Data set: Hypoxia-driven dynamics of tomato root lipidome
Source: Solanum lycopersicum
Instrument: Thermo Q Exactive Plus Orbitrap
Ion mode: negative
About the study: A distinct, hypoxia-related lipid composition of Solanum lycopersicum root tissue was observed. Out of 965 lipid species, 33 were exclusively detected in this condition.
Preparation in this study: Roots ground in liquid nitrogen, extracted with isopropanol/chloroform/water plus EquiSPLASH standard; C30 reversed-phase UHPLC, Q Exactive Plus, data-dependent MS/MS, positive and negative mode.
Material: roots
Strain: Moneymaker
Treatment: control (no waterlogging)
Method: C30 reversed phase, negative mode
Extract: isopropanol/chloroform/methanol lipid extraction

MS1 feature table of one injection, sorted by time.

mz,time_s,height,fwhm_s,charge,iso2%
322.7977,1217,6.9e4,38,-,-
206.8503,1217,5.4e4,80,-,-
183.9336,1217,5.4e4,16,-,-
222.8778,1219,4.1e5,433,-,-
145.0495,1219,3.3e5,458,-,-
192.8897,1219,9.5e4,46,-,-
244.8230,1219,7.5e4,26,-,-
243.8240,1219,6.7e4,26,-,-
860.6393,1219,6.3e4,11,-,-
240.8250,1219,5.8e4,58,-,-
330.8570,1221,2.5e5,94,-,-
112.9882,1221,1.9e5,83,-,-
275.8960,1221,6.9e4,11,-,-
159.0406,1222,1.3e5,35,-,-
212.8490,1222,1.2e5,27,-,-
158.8918,1222,6.1e4,11,-,-
100.9245,1224,6.1e5,10,-,-
101.9227,1224,2.2e5,117,-,-
115.9154,1224,1.7e5,30,-,-
712.6102,1224,8.6e4,11,-,-
784.5867,1225,6.0e5,10,1,13
115.8786,1225,1.8e5,30,-,-
160.8916,1225,1.5e5,107,-,-
188.8870,1225,1.3e5,200,-,-
287.8664,1225,6.8e4,14,-,-
306.9065,1225,6.2e4,67,-,-
132.8722,1225,5.5e4,97,-,-
118.9255,1227,5.0e5,431,-,-
130.9278,1227,4.3e5,91,-,-
218.8775,1227,1.9e5,383,-,-
115.9237,1227,1.8e5,176,-,-
159.8929,1227,1.5e5,234,-,-
483.1960,1227,1.1e5,37,1,-
555.4352,1227,7.3e4,13,-,-
102.9306,1229,2.8e5,78,-,-
221.8784,1229,2.1e5,340,-,-
146.9380,1229,1.2e5,107,-,-
144.9283,1229,9.7e4,37,-,-
325.0590,1229,6.2e4,26,-,-
160.9174,1230,4.5e5,243,-,-
128.9273,1230,3.1e5,21,-,-
131.9144,1230,3.1e5,433,-,-
750.5868,1232,5.2e5,8,1,13
796.5769,1232,5.0e5,10,1,22
158.9679,1232,2.1e5,58,-,-
157.9000,1232,2.0e5,271,-,-
158.9090,1232,1.6e5,54,-,-
384.2629,1232,1.5e5,32,-,-
116.9313,1232,1.0e5,26,-,-
158.8920,1232,8.4e4,13,-,-
782.5249,1232,7.3e4,6,1,-
888.6788,1233,6.0e5,18,1,-
115.8790,1233,1.7e5,22,-,-
144.9163,1235,9.0e4,35,-,-
132.9170,1235,6.1e4,10,-,-
811.5459,1238,2.9e5,16,1,19
857.5513,1238,2.3e5,10,1,22
407.1688,1238,1.2e5,187,-,-
890.6850,1238,1.2e5,16,1,-
144.9270,1238,6.4e4,37,-,-
768.5974,1238,6.4e4,10,-,-
158.9684,1240,2.0e5,69,-,-
737.5939,1240,1.7e5,10,1,-
112.9899,1240,1.1e5,18,-,-
783.5996,1240,1.1e5,10,-,-
814.5879,1240,8.7e4,10,1,-
700.6101,1240,8.6e4,10,-,-
701.6137,1240,6.7e4,6,-,-
160.9783,1241,2.8e5,474,-,-
112.9978,1241,1.0e5,29,-,-
158.9813,1243,1.8e5,176,-,-
115.8795,1243,1.6e5,13,-,-
879.6354,1243,1.2e5,11,1,-
116.9314,1243,1.1e5,86,-,-
112.9803,1245,2.2e5,35,-,-
115.9605,1245,1.6e5,22,-,-
160.9900,1245,1.5e5,433,-,-
116.9686,1245,1.0e5,21,-,-
763.6099,1245,9.8e4,10,-,-
809.6155,1245,5.5e4,11,-,-
870.6237,1246,3.2e5,10,1,13
159.0401,1246,1.5e5,21,-,-
144.9795,1246,7.7e4,37,-,-
898.6546,1246,7.1e4,8,1,-
119.9334,1246,6.4e4,24,-,-
712.6102,1248,1.6e5,11,1,-
853.6194,1248,8.7e4,10,1,-
780.5974,1249,1.3e5,10,1,-
826.5874,1249,1.2e5,11,1,-
127.0388,1249,9.2e4,37,-,-
112.9881,1251,1.9e5,59,-,-
753.5503,1253,3.2e5,10,1,15
799.5400,1253,1.7e5,8,1,-
307.9044,1253,8.2e4,53,-,-
150.8885,1253,7.5e4,29,-,-
112.9977,1253,7.4e4,13,-,-
772.5863,1254,8.0e4,8,-,-
737.5944,1256,9.3e4,11,1,-
115.9145,1257,1.1e5,6,-,-
112.9449,1259,2.0e5,10,-,-
